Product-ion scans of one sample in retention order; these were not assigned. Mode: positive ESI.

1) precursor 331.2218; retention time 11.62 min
+++ over 40%: 84.9364 109.0965 171.0870 188.1432 203.1090 240.2582 303.1977 329.1830

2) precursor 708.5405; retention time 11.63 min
++ 10 to 40%: 115.0743 133.0963 158.9615 337.1735 362.9203 378.1865 507.1501 552.3370 608.3937 625.5548 665.3659 665.4562 705.4744
+++ over 40%: 226.9520 551.3260 607.3876 663.4482 664.4547

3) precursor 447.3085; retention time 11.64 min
++ 10 to 40%: 177.0852 188.9828 277.1364 291.2307 331.2616 390.1862 399.2368
+++ over 40%: 161.0118 181.0453 247.0908 275.2015 347.1579 359.2847 391.2444 429.3322 444.3239 445.2707 445.3448

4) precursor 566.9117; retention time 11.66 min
+ up to 10%: 90.9742 137.0632 138.0623 139.0768 250.1533 254.2783 269.1396 283.3190 344.2264 441.2740 487.3378 520.5663 565.3611
++ 10 to 40%: 158.9626 282.3157 563.3743 564.3710
+++ over 40%: 226.9488

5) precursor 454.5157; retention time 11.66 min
++ 10 to 40%: 110.1093 159.1153 201.0720 227.2538 233.7839 256.2881 354.0854 385.1792
+++ over 40%: 164.1150 226.2522 230.2483 254.2801 255.2849 258.2787 280.1593 291.1113 436.4780 437.4914

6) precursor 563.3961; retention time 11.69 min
++ 10 to 40%: 123.0878 158.9625 203.0729 211.0980 218.0777 264.1128 267.1685 280.2934 347.0879 418.2089 427.3019 520.5775 533.8163 560.4044 560.5019 561.3434 561.4592
+++ over 40%: 226.9508

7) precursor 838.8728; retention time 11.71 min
++ 10 to 40%: 158.9639 189.1318 196.0785 197.0720 227.1206 240.1925 242.9302 357.8962 431.9308 432.9123 459.3496 566.8946 701.4141 817.1721
+++ over 40%: 226.9521 362.9283 430.9128 498.9022

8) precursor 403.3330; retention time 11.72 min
+++ over 40%: 120.0992 123.0465 123.0818 139.1061 198.9934 207.1015 214.0445 227.1266 235.1362 247.1049 255.1539 285.1508 285.1844 303.1728 313.1899 347.2559 400.3064 401.3063

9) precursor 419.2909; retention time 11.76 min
++ 10 to 40%: 237.1503 241.1485 263.1951 295.1780 309.1337 333.1638 359.2464 367.0807 374.3041
+++ over 40%: 249.1196 250.1133 277.1933 278.7829 353.1180 355.1593 360.2978 417.2501 417.2984

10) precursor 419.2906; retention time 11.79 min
++ 10 to 40%: 139.0778 193.0882 203.1249 249.1080 285.1573 305.2137 322.8616 358.2764 361.1264 401.3262 416.2878
+++ over 40%: 323.2122 359.2943 361.1983 417.2329 417.2414 417.2585 417.3049

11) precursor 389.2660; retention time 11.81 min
+++ over 40%: 65.8962 105.9537 121.9729 164.0771 165.0448 178.9868 179.1359 186.1236 229.8510 249.1884 255.1778 289.1728 310.1837 318.1671 333.1672 334.1289 371.2401 387.2334

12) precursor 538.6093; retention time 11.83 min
++ 10 to 40%: 125.1322 163.1507 238.1169 254.2848 264.9287 265.1815 282.3235 284.2922 377.2589 445.1768 492.5581 497.5378 518.5636 535.4165 535.5808 536.3029 536.8239
+++ over 40%: 536.5738

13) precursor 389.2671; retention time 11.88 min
+++ over 40%: 123.0459 137.1103 178.9897 193.0819 218.0807 229.0945 246.8754 275.1128 286.1855 319.2260 327.1913 331.2070 333.2821 341.1878 347.9191 363.2613 373.2201 387.2274

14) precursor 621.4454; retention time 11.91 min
++ 10 to 40%: 90.9785 117.0931 123.0439 205.0808 335.3280 435.3137 438.0671 451.2115 556.3585 573.0207 587.5479 609.8270 618.4576
+++ over 40%: 216.9229 226.9501 618.4896 619.4043 619.4623

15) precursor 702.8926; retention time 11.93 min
+ up to 10%: 191.0322 227.9559 255.1586 267.9267 363.9252 377.1884 430.9144 498.8946 502.8985 522.5950 699.4528 699.6447 700.5959 700.6328
++ 10 to 40%: 158.9620 294.9344 362.9222
+++ over 40%: 226.9500

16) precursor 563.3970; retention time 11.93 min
+ up to 10%: 138.1561 164.0643 225.0333 271.2371 417.3296 427.3795 447.3033 510.5605 561.3067
++ 10 to 40%: 158.9657 282.3170 284.2954 454.5219 561.3197 561.3583 561.3982 561.4435
+++ over 40%: 226.9508

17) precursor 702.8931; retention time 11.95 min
+ up to 10%: 153.0458 209.0720 305.1729 326.0712 333.1681 420.8817 431.2617 462.2122 496.5504 633.7287 659.5345 699.4606 699.6167 700.6700
++ 10 to 40%: 294.9354 362.9251 430.9037
+++ over 40%: 226.9485

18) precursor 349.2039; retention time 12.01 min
+++ over 40%: 98.0946 123.0382 159.0806 167.1508 178.9868 193.0790 218.1716 239.0327 247.1294 273.1451 281.1369 320.1761 330.1534 331.1848 331.2138 347.1711 347.2080 347.2428

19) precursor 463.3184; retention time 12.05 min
+++ over 40%: 122.0341 165.0878 177.1617 191.0318 223.1022 227.1487 233.0297 245.1229 259.1605 275.1585 287.1111 290.0764 349.1961 376.2412 405.2198 427.1853 446.4945 461.3407

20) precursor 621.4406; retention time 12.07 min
++ 10 to 40%: 158.9605 207.0693 251.1535 261.0751 281.1677 295.3253 375.2942 421.2108 435.2470 439.3467 488.3954 508.5511 517.4815 570.8546 619.5215
+++ over 40%: 226.9512 619.3561 619.3981

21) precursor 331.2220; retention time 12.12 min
+++ over 40%: 95.0841 117.0770 121.9661 148.1078 166.0535 185.0523 193.8788 197.8788 201.1089 208.1209 230.1103 233.0847 263.1330 274.1555 287.1688 314.2805 316.2206 329.1952

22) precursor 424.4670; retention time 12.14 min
+ up to 10%: 95.0821 97.1151 108.9013 114.1239 126.1290 126.8767 137.0982 159.8468 279.1176 296.3372 364.1939 397.2587
++ 10 to 40%: 154.1541 173.1715 186.1840 200.1980 228.2306
+++ over 40%: 172.1677

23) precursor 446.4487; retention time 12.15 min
+++ over 40%: 109.1008 121.9660 123.0433 158.9583 175.0488 178.9905 207.1313 226.9569 242.9283 321.1556 333.1682 333.2113 373.3054 375.2110 385.2866 428.2805 443.2959 444.3693

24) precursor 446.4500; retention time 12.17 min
+++ over 40%: 123.0369 125.0942 137.0565 147.0442 165.0831 193.0789 193.1176 195.1059 209.0813 237.1409 249.1161 265.1065 277.1440 315.2555 320.2153 386.2725 388.2897 399.2348

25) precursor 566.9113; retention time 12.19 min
+ up to 10%: 123.1227 206.8964 227.9509 228.9551 237.1495 261.1187 283.3187 285.3046 287.1111 294.9510 335.2495 510.5624
++ 10 to 40%: 282.3113 563.3607 564.3758 565.3656
+++ over 40%: 158.9629 226.9496

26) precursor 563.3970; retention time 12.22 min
+ up to 10%: 133.1031 135.0019 272.9474 281.1343 282.3163 308.1605 317.1747 449.2541 506.5601
++ 10 to 40%: 158.9628 279.1237 502.3872 510.5507 560.4590 561.3559 561.3934 561.4421
+++ over 40%: 226.9503

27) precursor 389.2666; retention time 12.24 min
+++ over 40%: 103.9539 149.0986 155.0653 178.9895 215.0908 217.1097 239.8499 277.1429 295.1753 299.2242 323.1368 333.1720 333.2869 343.2214 363.4181 369.2542 387.2463 387.2974

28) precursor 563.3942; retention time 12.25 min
++ 10 to 40%: 123.0419 210.0879 237.1052 282.3158 294.9360 331.2841 362.9212 389.2961 429.3632 473.3953 560.5132 561.3354 561.3574 561.3991 561.4348 561.5104
+++ over 40%: 158.9630 226.9497

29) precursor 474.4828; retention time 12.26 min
+++ over 40%: 135.0031 169.1212 213.1112 219.0974 237.1060 249.1056 263.1548 275.1630 289.0363 290.1947 302.0135 331.2780 390.2130 403.3034 417.2747 462.8080 471.3421 472.4844

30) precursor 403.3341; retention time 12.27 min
++ 10 to 40%: 109.1037 114.0952 124.0467 151.9954 197.9787 330.3368 333.1763 355.2098 359.1783 387.2189
+++ over 40%: 161.0560 209.1186 273.2229 308.2192 313.1976 331.2020 347.1979 401.3043

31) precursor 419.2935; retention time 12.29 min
+++ over 40%: 164.0874 171.0616 212.1142 221.0386 221.1178 249.1823 265.1443 293.1304 347.2621 353.1882 359.1870 359.2213 371.2557 401.2885 403.1765 417.2351 417.2644 417.2976

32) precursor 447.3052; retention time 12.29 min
+++ over 40%: 107.9669 158.9627 176.0355 190.9792 233.0760 233.1520 235.0839 259.0283 275.1654 289.2440 311.3418 327.1803 359.2964 361.1966 387.2868 445.2669 445.2929 445.3616

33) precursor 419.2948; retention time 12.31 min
++ 10 to 40%: 155.0695 199.1579 214.0053 234.1193 235.1345 237.1102 247.1003 254.1805 264.0317 264.1999 279.1547 289.1423 306.1795 417.2239
+++ over 40%: 123.0347 293.1414 359.2500 417.2830

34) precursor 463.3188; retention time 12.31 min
+++ over 40%: 130.0963 171.0433 193.0808 226.9603 233.1154 241.8658 247.0909 277.1398 279.1447 289.1774 337.1590 401.3160 403.2122 441.4464 461.2332 461.2783 461.3213 461.3644

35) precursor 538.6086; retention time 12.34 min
++ 10 to 40%: 160.9696 191.0084 235.1278 241.2700 266.9827 282.3171 283.3163 293.1286 307.1569 371.2265 478.5365 483.5275 492.5458 493.5673 535.6134 536.3712
+++ over 40%: 254.2813 536.5729

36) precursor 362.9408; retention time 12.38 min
++ 10 to 40%: 90.9766 111.0413 127.1152 164.9662 176.9854 229.8671 261.1559 285.2276 289.2146 304.2162 305.2083 307.2265 360.0715 361.1690 361.2188
+++ over 40%: 158.9629 226.9517 361.2739

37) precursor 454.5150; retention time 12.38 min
++ 10 to 40%: 191.1734 198.2217 200.2010 226.2542 227.2511 228.2238 230.2463 242.2912 254.2819 256.2643 282.3249 385.1560 389.0604 435.2269 436.4864 436.4982 437.4940
+++ over 40%: 452.4831

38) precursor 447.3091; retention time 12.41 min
++ 10 to 40%: 168.0355 178.9878 187.0273 231.1063 267.1224 373.3006 384.7233 385.2400 391.2346 445.1745
+++ over 40%: 125.0259 149.1183 181.0815 315.1937 399.2239 445.2750 445.3209 445.3642

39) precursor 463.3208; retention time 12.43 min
+++ over 40%: 123.0384 123.1165 177.0858 181.1185 205.0835 226.9532 235.0924 242.9976 288.1219 323.1898 333.2789 335.1966 363.1907 373.2071 403.3189 445.3494 461.2867 461.3585

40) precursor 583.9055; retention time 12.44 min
+++ over 40%: 127.1464 133.1013 198.9590 217.1180 226.9483 242.9206 257.2746 279.1388 294.9342 310.9128 506.6765 507.3263 515.3104 580.9133 581.3560 581.3765 582.3992 583.8986

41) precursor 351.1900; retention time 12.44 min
+++ over 40%: 145.0625 165.0887 180.0993 181.0836 185.1131 186.1159 187.8768 216.9216 227.0629 235.1259 261.1715 281.1276 289.2209 292.1630 296.1775 306.2012 308.1966 349.2611

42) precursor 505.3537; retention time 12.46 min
++ 10 to 40%: 123.0440 158.9649 179.1073 209.0705 263.2893 304.1606 347.1630 361.2832 433.2151 437.2179 437.2470 441.4397 447.2067 454.2778 503.4003
+++ over 40%: 178.0461 503.2847 503.3655

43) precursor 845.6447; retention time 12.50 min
++ 10 to 40%: 189.0942 301.1189 362.9138 451.2271 466.5217 547.3941 638.9232 686.5001 729.2565 771.6669 789.7070 843.4589
+++ over 40%: 226.9509 418.9864 487.1723 522.5978 842.6639 843.6647

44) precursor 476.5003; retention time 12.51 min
+++ over 40%: 128.1486 135.0059 158.9745 179.0684 225.1192 233.1207 261.1863 299.1947 305.2047 317.2124 379.1973 411.2128 412.7520 414.3751 435.1629 473.3151 473.4042 474.2755

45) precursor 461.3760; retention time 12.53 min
++ 10 to 40%: 151.1523 179.1451
+++ over 40%: 108.0813 132.9916 193.1327 199.0918 226.9548 282.1842 305.2036 316.2231 320.1568 337.1612 397.2342 401.3042 459.2473 459.3047 459.3498 459.3677

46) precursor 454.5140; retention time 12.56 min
+++ over 40%: 121.0559 123.0723 178.1279 200.1902 212.2389 226.2501 226.2774 253.1378 254.2817 260.1235 283.1229 294.1834 319.1978 364.2671 386.1829 388.1841 436.4867 437.4982

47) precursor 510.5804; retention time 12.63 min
+ up to 10%: 242.9197 256.2921 257.2585 282.2922 284.3053 399.1941
++ 10 to 40%: 226.2475 240.2654 254.2838 256.2613 282.3166 283.3206 464.5013 492.5454 493.5524 507.3253 508.3261
+++ over 40%: 508.5779

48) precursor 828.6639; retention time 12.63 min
++ 10 to 40%: 207.1262 215.0638 226.9501 243.1090 488.8877 556.8596
+++ over 40%: 158.9667 294.9413 335.1705 353.0125 362.9261 392.2835 401.3723 422.8802 437.7579 522.5989 611.0746 826.7059

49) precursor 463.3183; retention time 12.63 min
++ 10 to 40%: 140.0577 193.0847 223.0822 234.0586 251.1373 262.1531 347.2548 389.2790 393.0146 461.7734
+++ over 40%: 209.0844 237.1135 259.0685 391.2883 405.1978 461.2820 461.3135 461.3566

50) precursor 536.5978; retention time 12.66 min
++ 10 to 40%: 123.0484 178.9821 237.1449 251.1285 255.2920 268.1495 279.1159 295.1534 331.0449 335.1496 429.3876 492.5478 533.4456 533.5432
+++ over 40%: 158.9644 254.2845 282.3183 495.2592

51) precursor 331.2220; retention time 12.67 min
++ 10 to 40%: 252.7570 262.1199 272.2537
+++ over 40%: 91.0588 109.1041 165.0515 236.1205 245.1199 259.1893 273.0655 273.1740 274.1453 287.1584 313.1875 329.1880

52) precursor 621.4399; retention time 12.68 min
++ 10 to 40%: 175.1114 177.0896 179.1083 235.1264 349.2040 383.2739 451.2481 481.2814 517.3311 585.8979 619.3242 619.4257
+++ over 40%: 226.9551 260.8904 278.1075 520.5785 619.3886 619.4810

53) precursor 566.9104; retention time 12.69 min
+ up to 10%: 159.9717 200.9580 253.0948 270.2695 282.3119 283.3365 295.9868 335.2488 351.1768 510.5621 520.5833 564.6344
++ 10 to 40%: 158.9641 284.3035 563.3785 564.3799 565.3669
+++ over 40%: 226.9515

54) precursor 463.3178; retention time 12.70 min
++ 10 to 40%: 111.0415 158.9661 192.8036 195.0710 207.1187 211.1049 226.9527 237.1454 337.1637 347.2455 373.3546 375.2877 378.1889 417.1861 438.2475 461.2215 461.3223
+++ over 40%: 461.2757

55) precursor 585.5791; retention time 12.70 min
++ 10 to 40%: 175.9431 177.0493 215.1408 243.9404 329.2414 334.2983 374.3205 416.3531 457.3214 515.7732 518.3167 531.2701 582.9464
+++ over 40%: 226.9519 277.1614 583.3943 583.4788 583.8939

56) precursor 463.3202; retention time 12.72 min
+++ over 40%: 109.1076 156.0679 193.0767 199.0925 203.1046 205.0750 235.0993 237.1096 290.1322 293.2187 303.9937 307.0936 389.2680 460.4191 461.2014 461.2680 461.3275 461.3602

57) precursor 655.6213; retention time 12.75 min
++ 10 to 40%: 156.1154 158.9641 193.0795 211.1219 219.1202 228.9627 274.1670 304.1886 319.2210 321.1684 362.9276 387.1353 653.4194
+++ over 40%: 226.9493 352.2177 652.4130 653.5350 653.5817

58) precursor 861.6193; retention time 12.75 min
++ 10 to 40%: 127.1085 226.7635 243.9436 279.1360 354.9085 362.9629 436.8313 454.2782 648.4131 700.9440
+++ over 40%: 191.0139 205.0440 226.9476 470.9301 519.2497 522.5987 523.5921 599.1891

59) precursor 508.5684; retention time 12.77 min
++ 10 to 40%: 158.9668 205.1214 239.0712 239.9861 240.2698 257.1418 335.1910 372.1712 478.6812
+++ over 40%: 123.0405 254.2811 256.2669 282.3147 349.3257 448.3174 492.5494 505.3381 506.3407

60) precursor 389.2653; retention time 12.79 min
+++ over 40%: 122.0967 137.0247 139.0615 189.0853 193.0735 203.0910 205.0899 205.1184 216.9514 261.1388 277.1514 301.1764 304.2362 316.2371 331.2043 333.1711 349.2288 387.2271

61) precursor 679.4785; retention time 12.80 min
+++ over 40%: 117.0908 123.1171 133.0122 151.0788 200.9559 208.0994 270.9729 271.9835 325.0614 336.2188 337.0295 436.3952 467.8390 545.4379 563.3628 608.3893 677.4448 677.9457

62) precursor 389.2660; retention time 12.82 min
+++ over 40%: 121.9639 176.1064 178.9852 221.8526 244.9677 249.1441 261.1335 273.1513 275.1241 314.2063 325.1415 329.1997 333.2195 359.1674 373.0672 384.9352 387.1999 387.2330

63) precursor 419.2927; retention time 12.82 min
+++ over 40%: 121.0994 123.0433 155.1610 169.0472 187.0722 191.1476 195.1056 205.0827 215.0253 247.1344 263.1656 291.1591 292.1346 293.1226 307.1271 357.2838 361.1353 417.3387

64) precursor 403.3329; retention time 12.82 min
+++ over 40%: 114.0941 123.0787 158.9659 177.0956 179.0691 181.1204 191.0925 193.0842 217.1641 223.0906 267.1176 301.1811 329.1384 347.2515 383.2190 385.2204 387.2348 401.2979

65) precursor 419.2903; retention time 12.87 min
+++ over 40%: 144.1044 179.0634 217.0907 217.7801 233.1329 237.1279 255.1548 265.1024 265.1510 301.1529 311.1685 349.1475 359.2323 361.2153 402.1805 417.2303 417.2707 417.3110

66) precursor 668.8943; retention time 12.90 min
+++ over 40%: 107.9645 150.0884 158.9600 226.9476 295.1494 302.1799 311.1793 326.0607 339.1493 361.1539 362.9298 383.1018 389.3052 405.2081 437.2777 465.2428 602.8251 634.8971

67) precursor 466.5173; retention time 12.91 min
++ 10 to 40%: 215.0820 254.2812 311.1532 343.3098 399.2431 401.2999 404.2697 448.2278 464.3708
+++ over 40%: 122.0349 158.9659 226.9793 242.2474 256.2610 309.1657 463.3039 464.2433 464.3013

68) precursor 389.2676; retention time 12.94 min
+++ over 40%: 103.0083 109.1056 125.0324 137.0571 160.9747 172.0085 178.9835 192.1627 217.0803 221.8540 235.1356 251.1207 302.1370 319.1171 321.1934 322.1286 372.2242 387.2363

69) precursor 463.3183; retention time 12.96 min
++ 10 to 40%: 121.0653 131.9698 147.1440 165.0880 191.0032 249.1114 267.1375 279.1165 333.2038 336.1823 345.2603 393.2125 406.2017 461.3164
+++ over 40%: 242.2462 403.1827 461.2855 461.3613

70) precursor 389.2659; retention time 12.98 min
+++ over 40%: 111.0408 138.9890 139.1205 150.0899 161.0232 166.0808 188.9871 223.1819 277.1321 282.0877 289.1751 321.1818 331.1904 331.2581 332.2242 333.1903 386.7569 387.2379

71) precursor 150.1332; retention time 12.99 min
+ up to 10%: 132.1325
++ 10 to 40%: 94.0611 105.0407 118.0514
+++ over 40%: 116.0488 117.0630 119.0570 120.0815 132.0776 133.0781 134.0998 135.1049 136.0807

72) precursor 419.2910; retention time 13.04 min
++ 10 to 40%: 158.9683 207.1263 224.0413 235.1290 277.1875 308.8930 329.2044 401.1744
+++ over 40%: 169.1207 173.1171 278.1593 289.1415 335.1608 359.2941 360.2685 417.2413 417.2977 417.3331

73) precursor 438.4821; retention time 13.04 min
++ 10 to 40%: 170.9972 192.0744 228.2525 274.2165 279.1194 301.0966 333.2433 337.1350 410.3514 436.2552
+++ over 40%: 97.1020 186.1860 187.1884 197.0773 214.2179 223.2020 311.1483 378.2155

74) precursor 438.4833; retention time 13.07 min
+++ over 40%: 95.0865 186.1861 197.1106 207.1010 214.2147 221.1103 233.1254 234.1201 237.2276 239.1105 251.0339 262.1828 292.2246 305.1159 371.1693 378.2035 379.2493 436.1198

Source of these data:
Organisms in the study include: Acropora, Porites
MS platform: maXis
Transect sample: E
Extract: 70% methanol
Setting: Flint island
Method: maXis qTOF positive mode
Material: coral or algae tissue disc
Dataset: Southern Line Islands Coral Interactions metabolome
